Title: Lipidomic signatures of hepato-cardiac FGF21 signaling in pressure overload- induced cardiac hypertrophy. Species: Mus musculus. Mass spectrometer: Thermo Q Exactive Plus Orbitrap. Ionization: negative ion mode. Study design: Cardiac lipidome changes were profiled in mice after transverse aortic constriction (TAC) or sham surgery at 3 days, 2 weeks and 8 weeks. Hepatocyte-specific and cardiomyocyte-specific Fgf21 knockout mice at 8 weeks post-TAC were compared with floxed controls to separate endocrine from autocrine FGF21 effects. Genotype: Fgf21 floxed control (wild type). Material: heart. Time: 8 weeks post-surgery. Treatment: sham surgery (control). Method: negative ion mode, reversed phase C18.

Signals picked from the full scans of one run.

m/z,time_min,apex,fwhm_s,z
395.0154,13.43,6.5e4,84,-
798.6034,13.44,2.5e5,4,1
912.6712,13.44,1.3e5,7,1
876.6831,13.44,8.7e4,4,-
249.8919,13.46,1.0e5,12,-
403.0214,13.46,7.8e4,17,-
399.0103,13.46,7.3e4,18,-
245.0039,13.46,6.0e4,4,-
886.6559,13.48,3.0e5,6,1
654.5606,13.48,2.8e5,4,-
171.8842,13.48,2.6e5,10,-
848.6194,13.48,2.2e5,4,-
1383.8740,13.48,2.1e5,4,1
219.8748,13.48,1.2e5,11,-
218.8772,13.48,1.1e5,11,-
197.8514,13.48,1.0e5,6,-
195.8543,13.48,8.7e4,11,-
289.0116,13.48,6.9e4,16,-
200.8504,13.48,6.6e4,15,-
247.8989,13.48,6.3e4,10,-
435.0278,13.48,6.2e4,8,-
567.0282,13.48,6.0e4,35,-
190.8583,13.49,1.2e5,11,-
173.8813,13.49,8.9e4,10,-
822.6031,13.50,3.8e5,4,1
545.0255,13.50,6.5e4,21,-
907.6948,13.52,1.4e5,5,1
413.0059,13.52,7.6e4,50,-
245.0036,13.52,6.7e4,8,-
507.0283,13.52,6.5e4,33,-
527.0347,13.52,6.3e4,4,-
657.0569,13.52,5.9e4,10,-
713.6213,13.53,1.3e5,11,-
353.0246,13.53,8.9e4,201,-
235.1449,13.53,8.8e4,44,-
861.5940,13.53,7.8e4,10,-
827.5991,13.53,7.2e4,7,-
230.9880,13.53,7.0e4,10,-
627.0288,13.53,5.8e4,21,-
835.6481,13.55,3.7e5,6,1
637.5896,13.55,3.1e5,10,-
877.7027,13.55,3.0e5,5,1
785.6579,13.55,2.8e5,5,-
1141.8446,13.55,2.6e5,6,1
994.6061,13.55,2.6e5,6,1
913.6633,13.55,1.9e5,5,1
993.6080,13.55,1.6e5,4,-
946.6918,13.55,1.4e5,5,-
839.6196,13.55,1.4e5,7,1
176.8583,13.55,1.4e5,13,-
162.9976,13.55,1.0e5,76,-
349.0134,13.55,1.0e5,14,-
731.6231,13.55,8.6e4,6,-
1046.8634,13.55,7.6e4,9,-
751.5672,13.55,7.5e4,8,-
543.0466,13.55,7.2e4,39,-
748.6127,13.55,7.1e4,11,-
1007.8987,13.55,6.7e4,8,-
389.0063,13.55,6.5e4,17,-
710.6508,13.55,6.3e4,7,-
421.0122,13.55,6.2e4,35,-
597.0187,13.55,6.1e4,31,-
347.0138,13.55,6.0e4,17,-
726.6380,13.55,5.9e4,8,-
223.0193,13.55,5.9e4,15,-
210.8479,13.57,1.8e5,15,-
654.5799,13.57,1.3e5,8,1
509.0244,13.57,6.6e4,42,-
269.0024,13.57,6.6e4,72,-
191.0817,13.57,6.1e4,8,-
1125.8617,13.57,6.1e4,5,-
367.0041,13.57,5.8e4,51,-
279.0064,13.58,5.9e4,34,-
638.5931,13.60,1.3e5,9,-
152.9956,13.60,8.7e4,75,-
219.0044,13.60,7.7e4,39,-
599.0346,13.60,6.8e4,21,-
639.0292,13.60,6.7e4,21,-
353.0048,13.60,6.5e4,33,-
920.6764,13.60,6.5e4,7,-
661.0319,13.60,6.5e4,38,-
535.0217,13.62,5.8e4,23,-
433.0118,13.64,7.7e4,42,-
199.8502,13.65,2.8e5,10,-
192.8895,13.65,2.6e5,85,-
284.9970,13.65,7.1e4,29,-
242.9057,13.67,3.2e5,18,-
710.6313,13.67,1.9e5,5,1
200.8504,13.67,7.3e4,15,-
820.6450,13.68,3.5e5,9,1
245.8243,13.68,2.1e5,17,-
247.8988,13.68,6.9e4,14,-
766.5667,13.69,1.7e5,4,-
642.5606,13.69,1.6e5,3,-
218.8772,13.69,1.4e5,7,-
786.6030,13.69,8.3e4,6,-
846.6601,13.71,2.1e5,9,1
197.8071,13.71,8.5e4,12,-
684.6156,13.72,3.8e5,4,1
808.6241,13.72,2.7e5,4,1
701.6058,13.72,2.0e5,4,1
640.5891,13.72,1.2e5,3,-
192.8554,13.72,9.8e4,13,-
798.5930,13.72,9.4e4,5,-
166.8900,13.72,6.1e4,4,-
171.8842,13.73,2.9e5,14,-
859.6638,13.73,2.0e5,3,-
219.8748,13.73,1.6e5,14,-
176.8584,13.73,1.6e5,11,-
197.8514,13.73,1.4e5,12,-
173.8813,13.73,1.1e5,13,-
174.9550,13.73,1.0e5,55,-
197.9056,13.73,6.5e4,14,-
832.6247,13.75,2.4e5,5,1
453.0184,13.75,5.9e4,18,-
874.7004,13.76,1.7e5,3,-
202.8564,13.76,5.8e4,21,-
1055.7332,13.77,9.7e4,3,-
195.8100,13.77,6.5e4,11,-
847.6914,13.78,3.9e5,4,1
806.6082,13.78,3.6e5,3,1
792.5824,13.78,2.2e5,4,1
668.5761,13.78,1.6e5,3,-
836.6185,13.78,1.3e5,3,-
962.6874,13.78,1.2e5,6,1
900.6711,13.78,9.0e4,6,1
262.9951,13.78,9.0e4,77,-
195.8544,13.78,8.4e4,13,-
1018.7428,13.78,6.5e4,3,-
557.0252,13.78,6.0e4,7,-
232.9295,13.80,7.9e4,45,-
170.8321,13.80,7.0e4,10,-
385.0112,13.80,6.2e4,31,-
885.7077,13.81,1.4e5,4,1
399.0268,13.81,6.8e4,16,-
401.0426,13.81,6.0e4,10,-
160.9727,13.83,7.4e4,81,-
245.0039,13.83,7.3e4,26,-
898.6917,13.83,6.3e4,5,-
301.0118,13.83,5.9e4,58,-
860.5912,13.84,2.2e5,9,-
799.6614,13.84,1.4e5,7,1
844.5964,13.84,9.5e4,9,-
347.0138,13.84,6.6e4,10,-
840.6226,13.84,6.5e4,8,-
695.5045,13.84,6.4e4,15,-
627.5519,13.84,6.2e4,17,-
495.0288,13.84,6.1e4,26,-
367.0204,13.84,6.1e4,20,-
655.0607,13.84,6.0e4,8,-
973.6697,13.85,3.2e5,6,1
849.6636,13.85,2.7e5,6,1
758.6078,13.85,2.6e5,6,1
799.6740,13.85,2.1e5,5,1
927.6797,13.85,1.8e5,5,1
888.6713,13.85,1.7e5,11,1
1008.6226,13.85,1.7e5,6,1
862.6544,13.85,1.3e5,6,1
746.6115,13.85,1.2e5,15,1
742.6325,13.85,1.2e5,9,1
1007.6224,13.85,9.7e4,6,-
223.0193,13.86,6.2e4,33,-
1125.8635,13.86,6.1e4,4,-
655.0411,13.86,6.0e4,17,-
629.0254,13.86,5.8e4,30,-
808.6240,13.88,1.9e5,6,1
746.6142,13.88,1.1e5,16,-
212.8450,13.88,6.1e4,35,-
749.5886,13.89,3.6e5,3,1
782.6075,13.89,1.5e5,6,1
176.8583,13.89,1.4e5,12,-
483.0456,13.89,6.2e4,66,-
214.0979,13.89,6.0e4,8,-
874.6340,13.91,1.7e5,3,1
1000.7387,13.91,1.4e5,4,1
212.9973,13.91,7.4e4,17,-
872.6396,13.91,5.8e4,6,-
451.0028,13.91,5.8e4,6,-
1026.7543,13.93,8.9e4,5,-
207.0043,13.93,8.1e4,41,-
661.0315,13.93,7.3e4,8,-
577.0320,13.93,6.4e4,28,-
515.0515,13.93,5.8e4,37,-
307.0024,13.95,6.0e4,24,-
633.0374,13.95,6.0e4,15,-
682.5917,13.96,3.2e5,4,-
385.0312,13.96,6.2e4,17,-
176.8584,13.98,1.7e5,18,-
698.6312,13.98,1.7e5,6,-
229.0090,13.98,1.1e5,125,-
289.0118,13.98,7.1e4,34,-
295.0013,13.98,6.5e4,44,-
286.1412,13.98,5.8e4,10,-
1007.7334,13.99,2.8e5,4,1
188.9971,13.99,9.2e4,17,-
784.6235,13.99,9.0e4,4,-
826.6344,13.99,8.9e4,4,-
1012.8755,13.99,8.9e4,6,-
451.0393,13.99,8.8e4,48,-
300.9919,13.99,8.7e4,106,-
230.9876,13.99,6.9e4,42,-
715.6219,13.99,6.2e4,4,-
164.9957,13.99,6.2e4,34,-
325.1810,14.01,2.2e5,91,-
210.8479,14.01,2.0e5,8,-
236.9300,14.01,1.9e5,64,-
230.9312,14.01,1.1e5,109,-
176.9970,14.01,7.1e4,92,-
539.0349,14.01,6.0e4,7,-
298.9962,14.01,5.8e4,10,-
873.6797,14.02,2.5e5,4,-
800.6186,14.02,1.5e5,5,1
339.0087,14.02,9.6e4,54,-
238.9321,14.02,8.5e4,59,-
699.6349,14.02,6.4e4,4,-
206.9417,14.03,3.2e5,82,-
172.8886,14.04,1.1e5,11,-
335.8567,14.04,1.1e5,46,-
850.6341,14.06,2.3e5,4,1
914.6870,14.06,2.2e5,8,1
1052.7696,14.06,1.1e5,5,1
180.9724,14.06,6.1e4,22,-
806.5981,14.07,2.5e5,4,1
203.9402,14.08,3.1e5,63,-
199.8502,14.08,3.0e5,11,-
242.8234,14.08,2.3e5,46,-
258.9008,14.08,1.8e5,36,-
1057.7490,14.08,1.7e5,4,1
862.7118,14.08,1.6e5,6,1
234.9292,14.08,1.5e5,61,-
177.8879,14.08,7.3e4,80,-
216.8479,14.08,6.0e4,15,-
247.8237,14.10,7.2e4,74,-
268.9857,14.10,7.1e4,67,-
186.8870,14.11,2.3e5,88,-
160.8850,14.11,1.8e5,88,-
243.8241,14.12,3.8e5,64,-
332.8559,14.12,1.2e5,29,-
221.0241,14.13,5.9e4,29,-
174.8869,14.13,5.8e4,79,-
984.7442,14.14,9.0e4,4,1
212.9972,14.14,6.2e4,10,-
380.9996,14.14,6.2e4,4,-
334.8556,14.16,2.2e5,46,-
826.6344,14.16,1.2e5,4,1
353.0046,14.16,5.9e4,9,-
694.6369,14.17,1.8e5,3,1
330.8576,14.18,1.7e5,44,-
890.6978,14.18,8.3e4,7,-
240.8251,14.19,3.1e5,46,-
668.6210,14.19,2.2e5,4,1
1125.8494,14.20,1.2e5,4,1
1013.8791,14.20,7.7e4,10,-
338.8581,14.22,1.2e5,36,-
1028.8636,14.22,1.1e5,13,1
235.9305,14.23,7.4e4,90,-
341.1962,14.23,6.6e4,95,-
201.8582,14.24,2.5e5,43,-
248.8257,14.24,2.2e5,45,-
706.6366,14.24,1.6e5,4,1
293.1797,14.24,1.5e5,25,-
178.8873,14.24,1.4e5,49,-
509.0243,14.24,6.0e4,11,-
713.6501,14.25,1.2e5,6,-
758.6079,14.26,1.0e5,6,-
794.5983,14.28,3.0e5,4,-
670.5921,14.28,2.9e5,3,-
453.0185,14.28,6.1e4,44,-
210.8478,14.29,2.4e5,10,-
356.9995,14.29,9.4e4,44,-
483.0455,14.29,8.3e4,29,-
230.9882,14.29,7.5e4,24,-
784.6239,14.29,7.2e4,6,-
245.0040,14.29,6.8e4,9,-
515.0150,14.29,6.4e4,34,-
363.0095,14.29,6.4e4,35,-
509.0444,14.29,6.4e4,15,-
637.5896,14.31,2.9e5,5,1
712.6471,14.31,2.6e5,6,-
204.8782,14.31,2.3e5,38,-
1011.8723,14.31,2.2e5,6,1
165.8362,14.31,1.9e5,5,-
1310.1225,14.31,1.9e5,5,1
730.6201,14.31,1.6e5,5,-
218.8751,14.31,1.5e5,5,-
473.2827,14.31,1.5e5,5,-
199.8483,14.31,1.2e5,6,-
874.6921,14.31,1.1e5,9,1
152.9101,14.31,1.0e5,8,-
289.0119,14.31,9.2e4,41,-
212.9102,14.31,9.2e4,25,-
265.0107,14.31,8.7e4,63,-
447.0278,14.31,8.6e4,25,-
308.9981,14.31,8.4e4,77,-
177.9075,14.31,8.1e4,18,-
236.8415,14.31,7.8e4,9,-
621.0385,14.31,7.5e4,46,-
307.0025,14.31,7.3e4,47,-
501.0365,14.31,7.1e4,26,-
209.9484,14.31,6.6e4,14,-
643.0411,14.31,6.4e4,45,-
483.0090,14.31,6.4e4,96,-
381.0195,14.31,6.4e4,13,-
613.0506,14.31,6.1e4,18,-
435.0274,14.31,5.9e4,25,-
411.0469,14.31,5.8e4,6,-
207.8778,14.32,3.7e5,37,-
173.8813,14.32,3.6e5,5,-
161.9124,14.32,2.8e5,7,-
176.8583,14.32,2.7e5,21,-
153.8673,14.32,2.6e5,5,-
168.8351,14.32,2.6e5,5,-
163.8391,14.32,2.6e5,5,-
172.8291,14.32,2.6e5,5,-
205.8770,14.32,2.5e5,36,-
201.8791,14.32,2.4e5,37,-
249.8918,14.32,1.9e5,9,-
197.8071,14.32,1.8e5,30,-
218.8774,14.32,1.8e5,38,-
581.5271,14.32,1.8e5,5,-
746.6155,14.32,1.8e5,10,-
155.8644,14.32,1.7e5,5,-
203.8774,14.32,1.7e5,19,-
713.6211,14.32,1.7e5,6,-
206.8784,14.32,1.5e5,21,-
195.8100,14.32,1.4e5,34,-
355.0203,14.32,1.4e5,149,-
197.9056,14.32,1.4e5,12,-
253.1194,14.32,1.3e5,6,-
219.8323,14.32,1.2e5,5,-
199.8042,14.32,1.2e5,15,-
1054.7859,14.32,1.2e5,6,1
224.8706,14.32,1.1e5,5,-
222.8737,14.32,1.1e5,7,-
247.8988,14.32,1.1e5,28,-
410.1628,14.32,1.0e5,13,-
220.8725,14.32,9.7e4,4,-
202.8564,14.32,8.1e4,28,-
479.0339,14.32,7.9e4,71,-
583.0399,14.32,7.7e4,297,-
190.0864,14.32,7.6e4,59,-
235.8436,14.32,7.5e4,8,-
575.0532,14.32,7.4e4,24,-
391.0026,14.32,7.3e4,102,-
247.1086,14.32,7.2e4,21,-
433.0486,14.32,7.0e4,18,-
401.0429,14.32,6.3e4,14,-
619.0218,14.32,6.0e4,9,-
228.1350,14.32,6.0e4,8,-
495.0287,14.32,6.0e4,10,-
581.0443,14.32,6.0e4,86,-
597.0558,14.36,6.7e4,73,-
1035.7647,14.36,6.7e4,5,-
657.0568,14.36,6.3e4,49,-
176.8865,14.37,9.8e4,80,-
565.0120,14.38,7.1e4,17,-
195.0065,14.38,5.9e4,20,-
413.0260,14.40,6.7e4,21,-
295.0014,14.40,5.8e4,20,-
888.7275,14.41,6.2e4,7,-
421.0123,14.42,6.2e4,36,-
890.6871,14.43,1.0e5,9,1
200.8504,14.43,7.2e4,42,-
887.7240,14.45,1.2e5,8,-
779.5995,14.46,2.0e5,5,1
916.7026,14.46,8.8e4,10,-
1004.7708,14.46,7.3e4,6,-
333.8567,14.47,1.9e5,63,-
682.6367,14.47,9.6e4,4,-
216.8532,14.47,8.3e4,92,-
505.0121,14.47,6.0e4,11,-
336.8563,14.50,3.1e5,63,-
208.8484,14.50,1.3e5,17,-
395.0154,14.50,6.4e4,13,-
525.0192,14.50,5.8e4,20,-
199.8502,14.51,3.0e5,6,-
157.8841,14.51,2.0e5,77,-
206.9719,14.51,1.1e5,59,-
245.0040,14.51,6.6e4,5,-
200.9392,14.53,3.2e5,84,-
233.9303,14.53,1.4e5,55,-
304.8661,14.53,6.8e4,60,-
655.0416,14.53,6.2e4,8,-
537.0181,14.53,6.0e4,63,-
509.0245,14.53,5.7e4,20,-
684.6073,14.54,3.5e5,4,1
828.6500,14.54,2.0e5,5,1
746.6136,14.54,9.2e4,5,-
180.8894,14.54,7.9e4,79,-
274.9959,14.54,7.3e4,88,-
635.0539,14.54,6.2e4,12,-
367.0205,14.54,5.8e4,24,-
1012.7751,14.55,2.1e5,5,1
341.0042,14.56,1.3e5,35,-
593.0440,14.56,8.2e4,60,-
1038.7910,14.56,7.6e4,5,-
397.0312,14.56,6.9e4,58,-
299.1492,14.56,6.9e4,11,-
224.9981,14.56,6.5e4,91,-
236.9953,14.58,8.6e4,33,-
